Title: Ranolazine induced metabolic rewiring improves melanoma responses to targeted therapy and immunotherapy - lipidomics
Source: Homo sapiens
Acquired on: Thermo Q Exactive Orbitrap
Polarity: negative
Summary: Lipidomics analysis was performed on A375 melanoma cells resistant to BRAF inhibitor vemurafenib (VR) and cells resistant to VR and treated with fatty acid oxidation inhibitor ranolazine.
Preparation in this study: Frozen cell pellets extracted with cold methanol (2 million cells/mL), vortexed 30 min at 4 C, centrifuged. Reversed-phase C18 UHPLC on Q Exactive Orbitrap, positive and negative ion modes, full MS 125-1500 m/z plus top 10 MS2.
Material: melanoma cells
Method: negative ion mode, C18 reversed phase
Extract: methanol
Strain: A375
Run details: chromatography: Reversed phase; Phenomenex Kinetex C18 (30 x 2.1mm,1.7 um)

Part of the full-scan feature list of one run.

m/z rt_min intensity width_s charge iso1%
238.9126 1.36 1.6e4 69 - -
385.2599 1.36 8.4e3 5 - -
281.1398 1.36 7.6e3 4 - -
487.2551 1.37 1.0e4 13 - -
370.9230 1.37 9.4e3 38 - -
176.9494 1.37 9.0e3 35 - -
188.1286 1.37 6.5e3 4 - -
403.1398 1.37 5.6e3 4 - -
519.2812 1.37 6.5e3 3 - -
477.2340 1.37 5.6e3 2 - -
417.1922 1.38 1.0e4 17 - -
232.0615 1.38 9.2e3 31 - -
533.2966 1.38 6.2e3 2 - -
176.8582 1.38 6.2e3 5 - -
255.0876 1.39 1.1e4 29 - -
231.9435 1.39 6.8e3 4 - -
435.1219 1.40 2.6e4 4 - -
375.2392 1.40 1.8e4 6 - -
405.2133 1.40 6.6e3 5 - -
392.9656 1.40 6.4e3 4 - -
255.2510 1.40 5.9e3 5 - -
315.2179 1.40 1.0e4 15 - -
369.9253 1.40 9.7e3 36 - -
203.0293 1.40 7.6e3 8 - -
357.1557 1.40 6.8e3 14 - -
401.1820 1.40 6.7e3 2 - -
593.1227 1.40 6.3e3 5 - -
238.9752 1.41 8.6e3 28 - -
397.2233 1.41 8.5e3 7 - -
437.1188 1.41 8.1e3 2 - -
156.8939 1.41 7.2e3 5 - -
167.1433 1.41 6.7e3 6 - -
202.0289 1.42 1.0e4 5 - -
457.2447 1.42 8.6e3 16 - -
445.1870 1.42 1.2e4 19 - -
369.1920 1.42 9.2e3 11 - -
385.2236 1.42 9.1e3 10 - -
299.0267 1.42 8.4e3 5 - -
373.2234 1.42 7.5e3 17 - -
354.0617 1.42 6.5e3 2 - -
277.1447 1.43 8.1e3 10 - -
261.1349 1.43 7.1e3 2 - -
291.1607 1.43 6.2e3 3 - -
237.9503 1.44 8.2e3 25 - -
299.1140 1.44 8.1e3 6 - -
223.0195 1.44 8.0e3 8 - -
435.2239 1.44 6.7e3 5 - -
139.0390 1.44 1.0e4 53 - -
433.2443 1.44 9.5e3 25 - -
281.1398 1.44 8.2e3 4 - -
251.1654 1.44 8.1e3 4 - -
198.8639 1.44 6.7e3 5 - -
359.2444 1.45 9.9e3 8 - -
211.9190 1.45 9.8e3 37 - -
184.9850 1.45 6.1e3 2 - -
237.9782 1.46 8.6e3 4 - -
418.9739 1.47 1.8e4 3 - -
462.9638 1.47 8.2e3 2 - -
253.0871 1.47 7.9e3 2 - -
142.9239 1.47 7.7e3 8 - -
531.2811 1.47 7.6e3 4 - -
283.2808 1.47 7.4e3 36 - -
255.2442 1.48 1.2e4 47 - -
517.2656 1.48 7.4e3 5 - -
524.6578 1.48 5.2e4 3 2 55
471.2603 1.48 1.1e4 40 - -
343.1401 1.48 1.0e4 19 - -
403.2340 1.48 8.6e3 9 - -
401.1818 1.48 6.4e3 3 - -
344.2445 1.48 6.1e3 3 - -
287.2230 1.49 2.1e4 26 - -
441.2495 1.49 8.3e3 7 - -
231.1240 1.49 8.3e3 14 - -
325.1661 1.49 8.2e3 8 - -
411.2388 1.49 7.8e3 5 - -
487.6501 1.50 5.3e4 3 2 47
371.2443 1.50 1.8e4 24 - -
369.9253 1.50 7.9e3 6 - -
147.0190 1.50 7.6e3 23 - -
512.6575 1.50 1.7e4 6 - -
237.9737 1.50 1.6e4 10 - -
478.2530 1.50 1.0e4 22 - -
198.1131 1.50 8.0e3 10 - -
187.0093 1.50 7.9e3 18 - -
160.9346 1.51 2.7e4 77 - -
393.9630 1.51 9.4e3 31 - -
788.5459 1.52 2.0e4 63 - -
235.9780 1.53 6.4e4 4 - -
220.9599 1.53 9.2e3 43 - -
259.0824 1.53 7.7e3 7 - -
415.3067 1.53 7.7e3 5 - -
166.0501 1.53 7.7e3 6 - -
161.9127 1.54 5.1e4 99 - -
313.0788 1.54 1.4e4 67 - -
167.1433 1.54 1.0e4 10 - -
182.9207 1.54 7.2e3 7 - -
339.1198 1.55 1.9e4 9 - -
241.1809 1.56 1.3e5 43 1 15
387.1664 1.56 1.0e4 18 - -
231.9435 1.56 8.0e3 5 - -
397.2595 1.56 7.8e3 5 - -
215.8847 1.56 7.7e3 11 - -
515.2864 1.56 9.6e3 12 - -
500.6579 1.57 1.1e5 3 2 47
789.5485 1.57 1.2e4 26 - -
351.1201 1.58 1.7e4 10 - -
395.2440 1.58 1.5e4 8 - -
429.2495 1.58 1.0e4 25 - -
355.1766 1.58 1.0e4 25 - -
165.0661 1.58 8.6e3 5 - -
126.0548 1.58 7.3e3 2 - -
139.0866 1.58 7.1e3 3 - -
445.2809 1.58 9.0e3 9 - -
473.2185 1.58 8.1e3 8 - -
593.1224 1.58 8.0e3 10 - -
238.9751 1.58 6.8e3 6 - -
281.1761 1.59 9.0e3 12 - -
317.1245 1.59 8.6e3 17 - -
240.0590 1.59 8.6e3 3 - -
506.9899 1.59 2.7e4 2 - -
442.9936 1.59 1.8e4 3 - -
392.9770 1.59 1.8e4 3 - -
447.2237 1.59 1.1e4 17 - -
519.2811 1.59 7.7e3 11 - -
354.0616 1.59 6.3e3 3 - -
537.6657 1.60 4.6e4 3 2 48
534.9848 1.60 1.9e4 3 - -
228.1603 1.60 9.4e3 46 - -
192.1025 1.60 7.4e3 4 - -
147.0190 1.60 7.2e3 4 - -
525.6656 1.62 1.4e5 3 2 55
401.3023 1.62 5.8e4 15 1 25
525.2501 1.62 5.5e4 19 - -
237.9762 1.62 1.0e4 2 - -
405.2133 1.62 8.9e3 3 - -
141.0659 1.62 6.8e3 3 - -
141.0544 1.62 1.3e4 6 - -
202.0288 1.62 1.1e4 3 - -
173.8816 1.62 1.1e4 12 - -
198.8640 1.62 9.6e3 5 - -
249.1496 1.62 8.8e3 24 - -
232.0615 1.62 7.5e3 4 - -
255.2219 1.63 1.9e4 31 - -
307.0779 1.63 1.4e4 15 - -
383.2442 1.63 9.0e3 8 - -
311.1503 1.63 8.2e3 5 - -
513.6654 1.64 7.9e4 5 2 49
309.1535 1.64 1.2e4 8 - -
301.2022 1.64 1.1e4 34 - -
197.9060 1.64 1.1e4 22 - -
307.1585 1.64 1.0e4 4 - -
137.0597 1.64 9.3e3 50 - -
311.1867 1.64 9.3e3 26 - -
220.9600 1.64 9.2e3 2 - -
281.1397 1.64 8.2e3 7 - -
431.1926 1.64 7.7e3 16 - -
148.9692 1.64 7.1e3 4 - -
531.2812 1.64 7.0e3 4 - -
289.0871 1.64 1.2e4 11 - -
287.9945 1.64 1.1e4 13 - -
503.2867 1.64 9.9e3 6 - -
299.1140 1.64 9.2e3 4 - -
521.1820 1.65 3.5e4 3 1 42
329.2338 1.65 2.6e4 54 - -
375.1663 1.65 1.0e4 23 - -
361.1872 1.65 8.2e3 27 - -
404.1507 1.66 2.2e4 9 - -
719.3450 1.66 1.5e4 6 - -
255.2470 1.66 2.0e4 47 - -
369.1922 1.66 9.8e3 9 - -
415.3068 1.66 9.6e3 6 - -
209.1543 1.66 9.5e3 37 - -
237.9738 1.67 1.7e4 4 - -
234.9711 1.67 1.4e4 8 - -
350.1256 1.67 1.2e4 8 - -
137.8907 1.67 1.0e4 3 - -
221.0817 1.67 9.9e3 43 - -
194.0817 1.68 5.3e4 17 - -
526.2530 1.68 2.4e4 14 - -
162.0188 1.68 2.4e4 125 - -
512.0447 1.68 1.3e4 3 - -
457.2811 1.68 1.2e4 34 - -
345.1922 1.68 1.2e4 12 - -
459.2241 1.68 1.1e4 28 - -
303.1452 1.68 9.8e3 25 - -
417.2497 1.68 9.7e3 22 - -
492.0577 1.69 1.0e5 3 1 34
538.6732 1.69 9.2e4 4 2 73
606.0016 1.69 6.8e4 3 1 42
381.0469 1.69 6.2e4 3 - -
510.0472 1.69 4.8e4 3 - -
570.0690 1.69 3.8e4 3 - -
587.9908 1.69 3.4e4 2 - -
646.0545 1.69 3.3e4 2 - -
507.6655 1.69 3.1e4 3 2 64
573.0427 1.69 3.0e4 3 - -
665.0269 1.69 1.9e4 3 - -
623.9675 1.69 1.8e4 2 - -
586.0432 1.69 1.8e4 3 - -
666.0248 1.69 1.5e4 2 - -
572.0656 1.69 1.3e4 2 - -
501.2708 1.69 1.1e4 19 - -
461.2756 1.69 1.1e4 3 - -
211.9288 1.69 1.0e4 17 - -
230.9773 1.69 1.0e4 47 - -
487.2552 1.69 9.9e3 16 - -
163.0756 1.69 9.8e3 52 - -
401.2546 1.69 9.7e3 10 - -
515.2860 1.69 9.3e3 5 - -
165.0548 1.69 8.8e3 41 - -
126.0548 1.69 8.6e3 5 - -
311.1868 1.69 8.4e3 4 - -
572.0975 1.70 2.8e4 3 - -
243.1965 1.70 2.7e4 33 - -
383.0439 1.70 1.8e4 3 - -
141.0544 1.70 1.5e4 5 - -
443.2654 1.70 1.4e4 17 - -
380.0414 1.70 1.4e4 3 - -
127.0388 1.70 1.4e4 84 - -
617.2739 1.70 1.3e4 4 - -
253.1082 1.70 1.2e4 22 - -
403.2339 1.70 1.1e4 4 - -
267.1240 1.70 1.1e4 38 - -
237.1496 1.70 1.1e4 42 - -
283.2482 1.70 1.1e4 58 - -
389.2185 1.70 1.1e4 11 - -
397.2595 1.70 1.0e4 6 - -
533.2968 1.70 9.8e3 18 - -
413.2548 1.70 9.5e3 5 - -
159.9383 1.70 2.1e4 19 - -
309.2073 1.70 2.1e4 30 - -
385.2600 1.70 1.7e4 15 - -
389.2551 1.70 1.7e4 20 - -
149.0598 1.70 1.6e4 110 - -
489.2501 1.70 1.3e4 9 - -
433.2446 1.70 1.2e4 15 - -
664.0275 1.70 1.2e4 2 - -
316.2130 1.70 1.2e4 76 - -
139.0389 1.70 1.1e4 17 - -
499.2914 1.70 9.7e3 3 - -
231.9434 1.71 1.0e4 4 - -
259.0823 1.71 9.5e3 4 - -
441.2493 1.71 8.9e3 4 - -
369.2649 1.72 1.2e4 6 - -
526.6731 1.72 6.4e4 4 2 50
281.1396 1.72 1.0e4 4 - -
399.2390 1.73 1.2e4 31 - -
399.3116 1.73 9.2e3 9 - -
141.0540 1.73 1.2e4 2 - -
329.1973 1.73 1.0e4 19 - -
297.1708 1.73 1.0e4 11 - -
235.9637 1.73 7.8e3 2 - -
172.1416 1.74 4.2e4 73 - -
343.2491 1.74 1.5e4 23 - -
256.1999 1.75 3.9e4 20 - -
390.2948 1.75 3.1e4 34 - -
228.9790 1.75 2.2e4 83 - -
216.9984 1.75 1.3e4 3 - -
348.2756 1.75 1.1e4 10 - -
175.9616 1.75 1.0e4 2 - -
361.2236 1.75 9.9e3 11 - -
417.2497 1.75 8.3e3 4 - -
333.1922 1.75 7.2e3 2 - -
642.3286 1.75 1.9e4 2 - -
277.1846 1.75 1.4e4 10 - -
367.0457 1.75 1.4e4 2 - -
237.9742 1.75 1.3e4 8 - -
168.0657 1.75 1.1e4 5 - -
531.2814 1.75 1.1e4 4 - -
307.1920 1.75 1.1e4 2 - -
441.3224 1.75 9.3e3 3 - -
478.2531 1.75 8.0e3 4 - -
172.0971 1.76 8.8e3 4 - -
130.0399 1.76 7.7e3 4 - -
212.9101 1.77 1.1e4 4 - -
209.1543 1.77 1.1e4 23 - -
325.1659 1.77 1.0e4 4 - -
305.1611 1.77 9.6e3 5 - -
355.2129 1.77 9.2e3 8 - -
502.0815 1.78 5.4e4 3 1 24
255.2451 1.78 1.9e4 24 - -
477.2704 1.78 1.1e4 28 - -
170.0814 1.78 8.7e3 9 - -
427.2702 1.78 8.1e3 5 - -
343.1765 1.78 1.6e4 34 - -
1030.3537 1.78 1.5e4 3 - -
137.0597 1.78 1.1e4 12 - -
572.0978 1.78 1.1e4 2 - -
429.2496 1.78 1.0e4 9 - -
427.3067 1.78 9.6e3 5 - -
315.2542 1.79 5.2e4 17 1 19
405.2862 1.79 4.9e4 14 - -
141.0545 1.79 1.3e4 5 - -
517.2657 1.79 1.2e4 6 - -
286.2108 1.79 1.1e4 12 - -
373.2234 1.79 1.1e4 7 - -
132.8990 1.79 1.0e4 6 - -
539.6813 1.80 4.2e4 4 2 42
279.1640 1.80 4.0e4 7 - -
200.1368 1.80 9.8e3 8 - -
323.1689 1.81 1.7e4 8 - -
412.3183 1.81 1.1e4 2 - -
313.0788 1.82 8.8e4 5 - -
297.0473 1.82 4.8e4 10 - -
299.0445 1.82 1.3e4 4 - -
315.0753 1.82 1.2e4 2 - -
396.1464 1.82 1.9e4 5 - -
158.0894 1.82 1.6e4 110 - -
151.0391 1.82 1.5e4 112 - -
314.0782 1.82 1.5e4 7 - -
163.0755 1.82 8.7e3 6 - -
127.0752 1.82 8.2e3 4 - -
268.2000 1.83 2.9e4 17 - -
355.2493 1.83 2.6e4 15 - -
595.2897 1.83 1.6e4 4 - -
477.2340 1.83 1.2e4 4 - -
403.2343 1.83 1.1e4 2 - -
421.2816 1.83 1.1e4 4 - -
339.1818 1.83 1.1e4 5 - -
533.2972 1.83 9.6e3 5 - -
439.3066 1.83 8.7e3 5 - -
455.3016 1.83 7.7e3 2 - -
346.2600 1.84 2.1e4 13 - -
374.1401 1.84 2.1e4 3 - -
393.1722 1.84 1.7e4 5 - -
312.2265 1.84 1.1e4 8 - -
329.1971 1.84 1.1e4 9 - -
162.0593 1.84 9.6e3 2 - -
427.1977 1.84 8.6e3 3 - -
183.1132 1.84 1.3e4 9 - -
269.1509 1.84 1.2e4 6 - -
164.0821 1.84 1.1e4 10 - -
163.0868 1.84 1.0e4 4 - -
172.0972 1.84 8.7e3 2 - -
137.8907 1.84 8.1e3 4 - -
267.1968 1.85 1.7e5 17 - -
397.2267 1.85 1.1e5 6 1 22
233.1546 1.85 8.2e4 4 1 15
283.1665 1.85 2.0e4 8 - -
291.2002 1.85 1.4e4 6 - -
182.0816 1.85 1.3e4 6 - -
169.0974 1.85 1.2e4 10 - -
148.0757 1.85 1.2e4 17 - -
212.9102 1.85 1.1e4 3 - -
617.3572 1.85 1.0e4 3 - -
385.2235 1.85 9.7e3 4 - -
237.1495 1.85 9.5e3 12 - -
441.2529 1.85 7.0e4 4 1 22
485.2789 1.85 3.9e4 6 1 36
529.3048 1.85 3.0e4 4 - -
174.8602 1.85 1.0e4 10 - -
152.0343 1.85 9.3e3 10 - -
293.2126 1.86 2.6e4 17 - -
527.6810 1.86 2.2e4 2 - -
573.3304 1.86 1.6e4 7 - -
404.2738 1.86 1.6e4 27 - -
141.0544 1.86 1.2e4 2 - -
406.2894 1.86 1.2e4 10 - -
357.2649 1.86 1.1e4 16 - -
151.0503 1.86 9.4e3 8 - -
291.1606 1.87 1.6e4 5 - -
415.3068 1.87 1.2e4 7 - -
515.2863 1.87 9.7e3 6 - -
555.2731 1.88 1.0e5 3 1 29
168.0658 1.88 9.9e3 13 - -
441.2859 1.88 9.8e3 15 - -
232.0615 1.88 9.4e3 5 - -
383.2442 1.88 9.0e3 12 - -
645.3057 1.89 2.3e4 3 - -
183.1132 1.89 1.1e4 4 - -
269.2272 1.89 9.4e3 3 - -
132.8990 1.89 7.9e3 3 - -
271.2189 1.90 2.8e4 12 - -
519.2972 1.90 1.6e4 5 - -
337.2378 1.90 1.5e4 23 - -
445.2962 1.90 1.4e4 5 - -
303.1452 1.90 1.0e4 8 - -
275.1656 1.90 9.4e3 4 - -
285.2438 1.90 4.2e4 20 - -
247.1704 1.90 2.3e4 6 - -
255.1604 1.90 1.7e4 70 - -
701.3337 1.90 1.4e4 7 - -
219.9773 1.90 1.4e4 47 - -
361.2236 1.90 8.4e3 5 - -
323.1901 1.91 2.2e4 4 - -
413.2913 1.91 1.8e4 30 - -
493.2648 1.91 1.4e4 12 - -
401.2547 1.91 1.4e4 21 - -
421.2267 1.91 1.3e4 2 - -
451.1515 1.92 4.1e4 5 1 32
164.0344 1.92 1.1e4 2 - -
503.2865 1.92 8.6e3 3 - -
429.3338 1.92 4.2e4 5 1 29
483.3332 1.92 1.7e4 15 - -
477.2339 1.92 1.0e4 3 - -
200.1368 1.92 9.5e3 4 - -
383.2078 1.92 8.2e3 4 - -
621.3056 1.93 5.0e4 7 1 37
405.2134 1.93 1.1e4 6 - -
297.1711 1.93 9.1e3 3 - -
